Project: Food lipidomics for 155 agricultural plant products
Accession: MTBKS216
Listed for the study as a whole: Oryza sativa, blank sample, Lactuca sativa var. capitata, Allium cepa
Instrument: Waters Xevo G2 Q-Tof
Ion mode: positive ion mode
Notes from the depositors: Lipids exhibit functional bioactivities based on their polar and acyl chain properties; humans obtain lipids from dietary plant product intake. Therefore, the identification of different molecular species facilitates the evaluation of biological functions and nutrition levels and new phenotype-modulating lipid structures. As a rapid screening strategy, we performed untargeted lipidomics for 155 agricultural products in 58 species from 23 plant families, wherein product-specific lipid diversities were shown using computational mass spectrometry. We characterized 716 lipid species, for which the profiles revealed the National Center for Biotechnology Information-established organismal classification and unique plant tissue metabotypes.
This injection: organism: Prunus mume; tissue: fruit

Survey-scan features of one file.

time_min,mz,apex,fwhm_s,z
3.01,569.3748,9.1e2,3,-
3.01,129.0206,4.2e2,2,-
3.01,409.0257,4.0e2,4,-
3.02,616.4203,7.4e2,3,1
3.02,301.2155,3.3e2,4,-
3.02,743.4555,7.5e2,2,-
3.02,567.3943,5.4e2,4,-
3.03,703.4368,4.4e2,2,-
3.03,804.5446,3.4e2,2,-
3.04,449.3449,5.4e2,2,-
3.04,129.1056,3.7e2,3,-
3.05,742.4362,1.1e3,4,-
3.05,441.3714,1.1e3,3,-
3.05,188.9617,6.4e2,3,-
3.05,436.3481,1.3e3,4,-
3.05,438.9847,3.7e2,4,-
3.05,329.2889,3.5e2,5,-
3.06,147.0311,6.3e2,5,-
3.06,796.5335,3.5e2,5,-
3.07,1074.6241,8.1e2,4,-
3.07,393.9862,7.4e2,6,-
3.07,1096.6010,3.9e2,5,-
3.08,1074.6409,9.5e2,5,-
3.08,908.4887,8.7e2,4,-
3.08,1138.6696,5.3e2,5,-
3.08,549.2010,3.6e2,2,-
3.09,413.2681,1.1e3,8,-
3.09,437.9708,5.7e2,2,-
3.09,599.4157,5.1e2,5,-
3.09,1097.5998,4.4e2,6,-
3.09,1096.6302,4.3e2,3,-
3.09,423.3380,3.6e2,5,-
3.10,422.3255,7.9e2,6,-
3.10,188.9590,7.4e2,4,-
3.10,794.5475,4.1e2,3,-
3.10,118.0879,3.9e2,7,-
3.11,478.3489,9.5e2,5,-
3.11,261.1502,5.9e2,6,-
3.11,520.3544,4.9e2,3,-
3.11,393.9810,4.4e2,4,-
3.11,251.1291,4.3e2,9,-
3.11,524.3978,4.1e2,3,-
3.11,479.3611,3.3e2,5,-
3.13,191.0707,5.6e2,8,-
3.13,583.4176,5.4e2,5,-
3.13,429.2417,3.8e2,5,-
3.13,168.0340,9.0e2,4,-
3.13,738.5085,4.0e2,5,-
3.14,449.3316,1.1e3,3,-
3.14,429.3713,9.3e2,5,1
3.14,113.1293,3.7e2,5,-
3.14,718.4886,3.3e2,6,-
3.15,586.4352,1.0e3,3,-
3.15,567.3989,6.4e2,4,-
3.15,788.5346,6.0e2,5,-
3.15,261.1456,5.2e2,3,-
3.15,815.5225,3.8e2,5,-
3.16,737.4991,9.8e2,4,-
3.16,304.2610,4.0e2,3,-
3.16,1166.8748,3.8e2,2,-
3.16,796.5639,3.5e2,5,-
3.17,566.3873,6.4e2,3,-
3.17,1151.6507,5.6e2,2,-
3.17,742.4342,5.3e2,4,-
3.17,129.0538,3.5e2,4,-
3.18,598.4169,8.5e2,4,-
3.19,806.5443,4.4e2,3,-
3.19,788.5460,4.1e2,2,-
3.19,597.4215,1.3e3,1,-
3.20,773.5349,7.8e2,1,-
3.20,183.1481,3.7e2,3,-
3.21,788.5309,5.2e2,3,-
3.21,877.4746,7.3e2,2,-
3.21,798.5410,5.7e2,2,-
3.22,393.2777,4.2e2,6,-
3.22,784.5924,3.5e2,1,-
3.22,129.0140,8.7e2,2,-
3.23,170.1306,8.8e2,6,-
3.23,878.4795,6.4e2,2,-
3.23,796.5500,5.1e2,3,-
3.23,408.7755,3.9e2,1,-
3.23,393.9816,3.5e2,3,-
3.23,784.5378,7.7e2,2,-
3.23,129.1004,7.2e2,3,-
3.23,597.4921,6.6e2,2,-
3.23,193.0349,3.5e2,2,-
3.23,877.4892,6.9e2,2,-
3.23,690.4948,4.3e2,2,-
3.23,684.4409,3.8e2,3,-
3.24,758.5625,5.7e2,2,-
3.24,429.3684,5.1e2,2,-
3.25,167.0368,9.8e2,4,-
3.25,796.5317,4.5e2,2,-
3.25,436.3417,4.3e2,3,-
3.26,594.4664,8.8e2,2,-
3.26,1143.8767,5.7e2,3,-
3.26,785.5494,5.1e2,5,-
3.27,622.5024,6.7e2,3,-
3.27,437.9677,5.9e2,3,-
3.27,601.3820,4.2e2,3,-
3.28,171.1474,7.8e2,14,-
3.28,199.1698,3.5e2,5,-
3.29,131.0500,1.2e3,3,-
3.29,1160.8492,9.4e2,2,-
3.29,1154.8818,7.4e2,2,-
3.29,790.5581,6.0e2,3,-
3.29,371.3178,5.9e2,5,-
3.29,794.5242,5.5e2,2,-
3.29,690.4856,5.0e2,2,-
3.30,163.0785,4.4e2,3,-
3.30,1172.8461,9.4e2,3,1
3.30,690.5112,4.3e2,8,-
3.30,1166.9042,3.4e2,3,-
3.31,255.2124,1.3e3,4,-
3.31,774.5579,1.1e3,6,1
3.31,598.4023,8.2e2,2,-
3.31,583.4107,4.1e2,5,-
3.31,848.5497,3.9e2,4,-
3.31,589.4861,3.3e2,4,-
3.31,760.4777,5.1e2,5,-
3.31,171.1520,5.0e2,5,-
3.31,795.5417,4.1e2,2,-
3.31,849.5274,3.7e2,3,-
3.31,1171.8292,9.7e2,4,-
3.31,596.4727,7.1e2,1,-
3.31,701.5096,4.9e2,3,-
3.31,789.4664,4.9e2,2,-
3.31,822.5361,3.6e2,8,-
3.32,165.0674,1.3e3,6,-
3.32,425.3640,7.8e2,6,-
3.32,169.1338,6.5e2,12,-
3.32,822.5146,4.9e2,4,-
3.32,756.5465,4.5e2,5,1
3.32,312.3312,4.4e2,1,-
3.32,785.5761,3.6e2,4,-
3.32,279.1586,7.0e2,14,-
3.32,700.4878,5.7e2,7,-
3.32,768.4967,5.5e2,4,-
3.32,786.5073,5.3e2,2,-
3.33,750.4941,1.1e3,6,-
3.33,147.9360,7.6e2,5,-
3.33,831.4992,6.0e2,3,-
3.33,371.3242,5.3e2,5,-
3.33,848.5143,4.9e2,5,-
3.34,188.9588,1.1e3,24,-
3.34,170.1288,9.4e2,8,-
3.34,128.1054,5.0e2,3,-
3.35,876.7991,5.8e2,3,-
3.35,1116.6578,5.0e2,6,-
3.36,664.4837,9.2e2,4,-
3.36,158.1522,6.1e2,6,-
3.38,750.5066,1.3e3,6,-
3.38,1117.6782,7.1e2,4,-
3.38,778.5282,4.6e2,7,-
3.38,450.3483,4.4e2,10,-
3.39,1176.8308,9.9e2,7,-
3.39,615.3958,6.5e2,7,-
3.39,180.0870,5.2e2,4,-
3.39,257.2296,4.0e2,3,-
3.39,777.4982,3.5e2,4,-
3.41,716.5249,5.9e2,5,-
3.41,636.5158,5.4e2,7,-
3.41,643.4264,4.5e2,5,-
3.41,128.1099,3.7e2,11,-
3.41,782.5445,3.3e2,6,-
3.42,170.1312,8.3e2,31,-
3.42,609.4787,3.9e2,4,-
3.44,760.5012,1.3e3,3,1
3.44,566.3686,8.4e2,3,-
3.44,774.5687,6.0e2,7,-
3.44,392.2966,3.8e2,7,-
3.45,111.0913,5.8e2,6,-
3.47,688.4916,5.4e2,24,-
3.48,478.3517,5.7e2,6,-
3.48,587.4288,4.6e2,6,-
3.48,306.2824,4.6e2,3,-
3.48,567.4204,7.7e2,6,-
3.48,458.4106,3.8e2,3,-
3.49,741.5175,1.4e3,6,-
3.49,800.5878,5.9e2,8,1
3.49,597.4939,4.3e2,9,-
3.49,722.4780,3.9e2,9,-
3.51,765.5284,1.2e3,13,-
3.51,784.5382,6.2e2,6,-
3.54,777.5336,1.1e3,7,-
3.54,415.3552,7.2e2,7,-
3.54,760.5218,3.6e2,8,-
3.54,804.5379,3.3e2,10,-
3.57,772.5488,1.1e3,13,-
3.60,886.4393,5.2e2,8,-
3.63,167.0374,4.6e2,19,-
3.67,716.5239,4.8e2,12,-
3.74,338.3362,4.9e2,13,-
3.74,111.0922,3.3e2,17,-
3.81,597.4906,1.2e3,12,-
3.84,802.5415,8.3e2,14,-
3.84,693.4575,6.3e2,17,-
3.84,165.0652,5.4e2,14,-
3.88,878.5810,1.4e3,8,-
3.91,713.4891,9.8e2,25,-
